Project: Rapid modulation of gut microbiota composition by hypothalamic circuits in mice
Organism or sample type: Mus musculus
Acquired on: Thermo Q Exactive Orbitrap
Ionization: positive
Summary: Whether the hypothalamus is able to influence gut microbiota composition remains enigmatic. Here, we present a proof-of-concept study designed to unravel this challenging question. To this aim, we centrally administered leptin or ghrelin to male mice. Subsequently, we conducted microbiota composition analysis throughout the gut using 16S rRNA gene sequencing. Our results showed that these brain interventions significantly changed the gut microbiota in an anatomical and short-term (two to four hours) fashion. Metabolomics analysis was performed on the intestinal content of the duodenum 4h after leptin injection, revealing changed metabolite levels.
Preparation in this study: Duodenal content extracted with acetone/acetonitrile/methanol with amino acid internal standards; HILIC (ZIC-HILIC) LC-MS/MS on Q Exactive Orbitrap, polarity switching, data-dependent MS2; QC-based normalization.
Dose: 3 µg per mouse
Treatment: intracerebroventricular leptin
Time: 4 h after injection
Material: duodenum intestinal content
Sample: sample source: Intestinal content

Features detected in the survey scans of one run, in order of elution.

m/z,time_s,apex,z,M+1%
70.0652,1541,1.5e6,-,-
74.0601,1541,1.5e6,-,-
115.0632,1541,1.2e6,-,-
106.0498,1541,1.2e6,-,-
138.1156,1541,1.2e6,-,-
125.0759,1541,1.1e6,-,-
131.0814,1541,1.0e6,-,-
134.0810,1541,1.0e6,-,-
133.0316,1541,9.3e5,-,-
147.0763,1541,9.2e5,-,-
111.0553,1541,8.4e5,-,-
182.0811,1541,8.2e5,-,-
102.0549,1541,8.2e5,-,-
115.0865,1541,7.9e5,-,-
128.0705,1541,7.5e5,-,-
189.1232,1541,7.3e5,-,-
117.0658,1541,7.1e5,-,-
161.0919,1541,7.0e5,-,-
91.0520,1541,6.3e5,-,-
152.0540,1541,6.1e5,-,-
203.1389,1541,5.7e5,-,-
158.1173,1541,5.6e5,-,-
162.0759,1541,5.6e5,-,-
144.0807,1541,5.6e5,-,-
111.0441,1541,5.5e5,-,-
148.0425,1541,5.3e5,-,-
164.0917,1541,5.2e5,-,-
79.0430,1541,5.2e5,-,-
148.0968,1541,5.0e5,-,-
87.0440,1541,5.0e5,-,-
128.0818,1541,5.0e5,-,-
141.1134,1541,4.7e5,-,-
125.0709,1541,4.5e5,-,-
60.0811,1541,4.1e5,-,-
144.1019,1541,3.9e5,-,-
123.0969,1541,3.9e5,-,-
77.0426,1541,3.9e5,-,-
76.0757,1541,3.9e5,-,-
129.1046,1541,3.8e5,-,-
126.0550,1541,3.7e5,-,-
121.0813,1541,3.6e5,-,-
77.0912,1541,3.5e5,-,-
148.0603,1541,3.4e5,-,-
89.0709,1541,3.3e5,-,-
162.0581,1541,3.1e5,-,-
131.1179,1541,3.1e5,-,-
113.0709,1541,3.0e5,-,-
187.1076,1541,2.9e5,-,-
152.0817,1541,2.9e5,-,-
144.0654,1541,2.9e5,-,-
153.0657,1541,2.8e5,-,-
161.1071,1541,2.7e5,-,-
177.1022,1541,2.7e5,-,-
102.0662,1541,2.6e5,-,-
175.1071,1541,2.6e5,-,-
142.0860,1541,2.5e5,-,-
141.0659,1541,2.3e5,-,-
160.0968,1541,2.3e5,-,-
152.0704,1541,2.3e5,-,-
128.1071,1541,2.2e5,-,-
217.1544,1541,2.1e5,-,-
231.1699,1541,2.1e5,-,-
172.1328,1541,2.1e5,-,-
229.1545,1541,2.0e5,-,-
192.1017,1541,2.0e5,-,-
83.0805,1541,2.0e5,-,-
160.0755,1541,1.9e5,-,-
215.1387,1541,1.9e5,-,-
142.1226,1541,1.9e5,-,-
103.0865,1541,1.9e5,-,-
201.1232,1541,1.8e5,-,-
160.1332,1541,1.8e5,-,-
180.1017,1541,1.8e5,-,-
75.0553,1541,1.8e5,-,-
98.0600,1541,1.8e5,-,-
140.0817,1541,1.7e5,-,-
103.0543,1541,1.6e5,-,-
110.0269,1541,1.5e5,-,-
167.0826,1541,1.5e5,-,-
224.0115,1541,1.5e5,-,-
126.0914,1541,1.5e5,-,-
170.0922,1541,1.4e5,-,-
117.1023,1541,1.4e5,-,-
130.1226,1541,1.4e5,-,-
196.0967,1541,1.4e5,-,-
110.0600,1541,1.3e5,-,-
143.1178,1541,1.3e5,-,-
190.1072,1541,1.3e5,-,-
149.0743,1541,1.3e5,-,-
133.0607,1541,1.2e5,-,-
181.9881,1541,1.2e5,-,-
157.0972,1541,1.2e5,-,-
202.1437,1541,1.2e5,-,-
180.9897,1541,1.2e5,-,-
181.1334,1541,1.1e5,-,-
205.0970,1541,1.1e5,-,-
172.0965,1541,1.1e5,-,-
169.0970,1541,1.1e5,-,-
159.1126,1541,1.1e5,-,-
210.1122,1541,1.1e5,-,-
154.0861,1541,1.0e5,-,-
165.1021,1541,1.0e5,-,-
119.0161,1541,9.9e4,-,-
213.1232,1541,9.4e4,-,-
222.1485,1541,9.1e4,-,-
158.0811,1541,8.6e4,-,-
192.0765,1541,8.3e4,-,-
204.0866,1541,8.3e4,-,-
199.1076,1541,8.2e4,-,-
171.0764,1541,8.2e4,-,-
170.0811,1541,8.1e4,-,-
180.0870,1541,8.0e4,-,-
135.0915,1541,8.0e4,-,-
181.0719,1541,8.0e4,-,-
112.0758,1541,7.9e4,-,-
179.1179,1541,7.8e4,-,-
152.1070,1541,7.7e4,-,-
168.0653,1541,7.6e4,-,-
219.1336,1541,7.4e4,-,-
126.1024,1541,7.2e4,-,-
85.0760,1541,7.1e4,-,-
183.0916,1541,7.1e4,-,-
154.0722,1541,7.1e4,-,-
164.1069,1541,7.0e4,-,-
242.1496,1541,6.9e4,-,-
212.1028,1541,6.5e4,-,-
170.1173,1541,6.4e4,-,-
154.0973,1541,6.3e4,-,-
426.3208,1541,6.1e4,-,-
181.0971,1541,6.1e4,-,-
210.1235,1541,6.0e4,-,-
292.2264,1541,5.8e4,-,-
388.3051,1541,5.8e4,-,-
196.1080,1541,5.2e4,-,-
223.8840,1541,5.0e4,-,-
400.2951,1541,4.9e4,-,-
168.1130,1541,4.9e4,-,-
220.9772,1541,4.6e4,-,-
79.9898,1545,6.1e5,-,-
114.0627,1545,4.8e5,-,-
147.1126,1545,2.9e5,-,-
122.0271,1545,1.5e5,-,-
114.0328,1545,1.1e5,-,-
114.0728,1545,7.4e4,-,-
82.0481,1548,7.6e5,1,11
67.0418,1548,4.1e5,-,-
372.3104,1548,1.4e5,-,-
74.0713,1548,9.5e4,-,-
111.0918,1548,8.0e4,-,-
167.9224,1548,6.3e4,-,-
195.9934,1548,5.1e4,-,-
114.0629,1551,3.2e5,-,-
165.9254,1551,1.9e5,-,-
223.9882,1551,1.2e5,-,-
138.9953,1551,7.8e4,-,-
269.1071,1551,7.7e4,-,-
146.0600,1551,5.5e4,-,-
247.8468,1551,4.4e4,-,-
83.0583,1554,4.3e5,-,-
83.0579,1564,4.8e5,-,-
144.9821,1567,1.6e6,-,-
74.0601,1567,6.3e5,-,-
199.9752,1567,2.3e5,-,-
277.9216,1567,9.0e4,-,-
250.9027,1567,6.9e4,-,-
293.8955,1567,5.6e4,-,-
199.9171,1567,5.1e4,-,-
138.0429,1570,4.5e4,-,-
82.0483,1574,6.3e5,1,4
503.5009,1574,4.9e4,-,-
110.0599,1580,8.5e4,-,-
107.9668,1586,1.5e6,-,-
182.9851,1586,1.2e6,-,-
192.9444,1586,3.6e5,-,-
83.0398,1586,1.8e5,-,-
521.5121,1586,1.4e5,-,-
241.0016,1590,1.4e5,-,-
201.9909,1590,8.0e4,-,-
95.0572,1590,4.7e4,-,-
114.0995,1593,6.9e4,-,-
208.9182,1596,1.7e5,-,-
240.9435,1606,4.8e4,-,-
84.0574,1609,5.3e5,-,-
215.9794,1609,7.4e4,-,-
141.9581,1609,7.1e4,-,-
140.0705,1612,6.6e4,-,-
174.9533,1612,6.1e4,-,-
190.1073,1612,4.8e4,-,-
107.9668,1615,1.6e6,-,-
83.0579,1615,4.6e5,-,-
81.0489,1615,4.5e4,-,-
164.9673,1618,4.4e4,-,-
104.0706,1622,1.9e6,-,-
82.0481,1625,7.2e5,-,-
83.0803,1628,1.9e5,-,-
79.9898,1631,5.1e5,-,-
82.0527,1631,8.3e4,-,-
72.0809,1638,6.0e5,-,-
66.0340,1638,2.6e5,-,-
181.8992,1638,8.1e4,-,-
